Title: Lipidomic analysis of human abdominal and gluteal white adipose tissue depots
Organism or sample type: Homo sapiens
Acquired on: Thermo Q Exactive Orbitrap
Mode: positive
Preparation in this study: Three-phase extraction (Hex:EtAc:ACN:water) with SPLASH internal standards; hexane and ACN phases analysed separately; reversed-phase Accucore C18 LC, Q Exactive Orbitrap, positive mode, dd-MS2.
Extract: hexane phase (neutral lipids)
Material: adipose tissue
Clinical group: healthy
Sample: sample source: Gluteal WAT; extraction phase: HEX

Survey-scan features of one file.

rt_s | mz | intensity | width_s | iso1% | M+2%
300 | 431.385 | 1.5e5 | 56 | - | -
302 | 519.044 | 1.9e5 | 88 | - | -
302 | 788.611 | 1.2e5 | 88 | - | -
302 | 656.531 | 9.7e4 | 80 | - | -
302 | 780.672 | 7.2e4 | 21 | - | -
302 | 342.374 | 6.3e4 | 202 | - | -
302 | 640.587 | 6.2e4 | 72 | - | -
302 | 656.582 | 6.1e4 | 27 | - | -
305 | 340.394 | 4.7e5 | 117 | 26 | -
305 | 791.561 | 2.1e5 | 77 | 51 | -
305 | 412.416 | 1.1e5 | 27 | - | -
305 | 422.385 | 8.8e4 | 56 | - | -
305 | 269.175 | 6.2e4 | 19 | - | -
308 | 637.971 | 1.3e6 | 74 | 39 | -
308 | 748.037 | 4.1e5 | 77 | - | -
308 | 770.050 | 2.7e5 | 74 | - | -
308 | 616.961 | 1.9e5 | 61 | - | -
308 | 395.389 | 1.4e5 | 27 | - | -
308 | 504.369 | 1.4e5 | 64 | - | -
308 | 754.655 | 6.7e4 | 27 | - | -
308 | 357.301 | 6.6e4 | 24 | - | -
310 | 628.196 | 1.2e6 | 13 | 55 | 37
310 | 725.522 | 8.7e5 | 74 | 72 | -
310 | 616.460 | 6.1e5 | 69 | - | -
310 | 454.463 | 2.2e5 | 11 | - | -
310 | 317.305 | 1.5e5 | 37 | - | -
310 | 550.922 | 1.3e5 | 56 | - | -
310 | 652.553 | 7.6e4 | 32 | - | -
313 | 704.512 | 3.8e5 | 80 | - | -
313 | 594.948 | 1.7e5 | 61 | - | -
313 | 705.014 | 1.3e5 | 80 | - | -
313 | 378.358 | 1.2e5 | 56 | - | -
313 | 340.358 | 8.0e4 | 160 | - | -
316 | 568.479 | 1.2e5 | 104 | - | -
318 | 681.496 | 1.3e6 | 80 | 74 | -
318 | 572.935 | 1.6e5 | 72 | - | -
318 | 602.427 | 7.8e4 | 43 | - | -
318 | 462.368 | 7.7e4 | 21 | - | -
318 | 396.368 | 7.4e4 | 80 | - | -
318 | 469.394 | 6.6e4 | 21 | - | -
321 | 310.311 | 3.7e5 | 13 | - | -
321 | 638.974 | 1.9e5 | 69 | - | -
321 | 1080.800 | 1.8e5 | 61 | - | -
321 | 612.505 | 1.3e5 | 72 | - | -
321 | 456.142 | 8.1e4 | 211 | - | -
321 | 315.273 | 6.2e4 | 24 | - | -
324 | 1036.774 | 2.4e5 | 67 | - | -
324 | 328.322 | 2.4e5 | 21 | - | -
324 | 528.909 | 1.1e5 | 50 | - | -
324 | 545.462 | 9.0e4 | 48 | - | -
326 | 483.378 | 9.4e5 | 64 | 55 | -
329 | 955.592 | 1.4e6 | 11 | 64 | -
329 | 978.668 | 8.6e5 | 11 | - | -
329 | 992.747 | 3.2e5 | 53 | - | -
329 | 524.453 | 1.3e5 | 88 | - | -
329 | 1168.853 | 9.8e4 | 72 | - | -
329 | 480.369 | 8.4e4 | 35 | - | -
332 | 422.327 | 8.4e5 | 43 | 29 | -
332 | 803.545 | 8.0e5 | 11 | 50 | -
332 | 454.294 | 5.9e5 | 37 | 35 | -
332 | 572.434 | 5.2e5 | 69 | - | -
332 | 948.721 | 3.6e5 | 64 | 51 | -
332 | 450.359 | 2.6e5 | 91 | 41 | -
332 | 798.592 | 1.7e5 | 11 | - | -
332 | 261.149 | 1.7e5 | 43 | - | -
332 | 1124.827 | 1.6e5 | 66 | 77 | -
332 | 473.325 | 1.3e5 | 43 | - | -
332 | 346.881 | 1.2e5 | 510 | - | -
332 | 688.500 | 1.1e5 | 21 | - | -
332 | 281.212 | 9.0e4 | 72 | - | -
332 | 656.583 | 8.9e4 | 62 | - | -
332 | 698.594 | 7.6e4 | 37 | - | -
332 | 371.280 | 7.6e4 | 147 | - | -
334 | 540.427 | 5.5e5 | 13 | - | -
334 | 904.695 | 4.5e5 | 59 | 49 | 17
334 | 391.259 | 2.2e5 | 24 | - | -
334 | 845.612 | 1.8e5 | 19 | - | -
334 | 840.657 | 1.7e5 | 19 | - | -
334 | 481.256 | 1.6e5 | 21 | - | -
334 | 391.264 | 1.5e5 | 37 | - | -
334 | 480.427 | 1.5e5 | 85 | - | -
334 | 659.289 | 1.2e5 | 51 | - | -
334 | 1081.803 | 1.2e5 | 61 | - | -
334 | 458.349 | 8.3e4 | 59 | - | -
334 | 268.199 | 7.6e4 | 19 | - | -
337 | 549.919 | 1.2e6 | 69 | - | -
337 | 461.364 | 6.5e5 | 59 | 42 | -
337 | 259.155 | 3.7e5 | 518 | - | -
337 | 504.390 | 2.0e5 | 232 | - | -
337 | 1037.777 | 1.5e5 | 56 | - | -
337 | 881.759 | 1.2e5 | 72 | - | -
337 | 294.241 | 9.8e4 | 24 | - | -
337 | 518.370 | 9.6e4 | 32 | - | -
337 | 267.232 | 8.2e4 | 321 | - | -
337 | 507.368 | 7.6e4 | 59 | - | -
337 | 879.744 | 7.6e4 | 35 | - | -
337 | 474.344 | 7.3e4 | 45 | - | -
340 | 527.906 | 1.0e6 | 67 | 38 | -
340 | 436.400 | 2.1e5 | 45 | - | -
340 | 373.900 | 1.0e5 | 464 | - | -
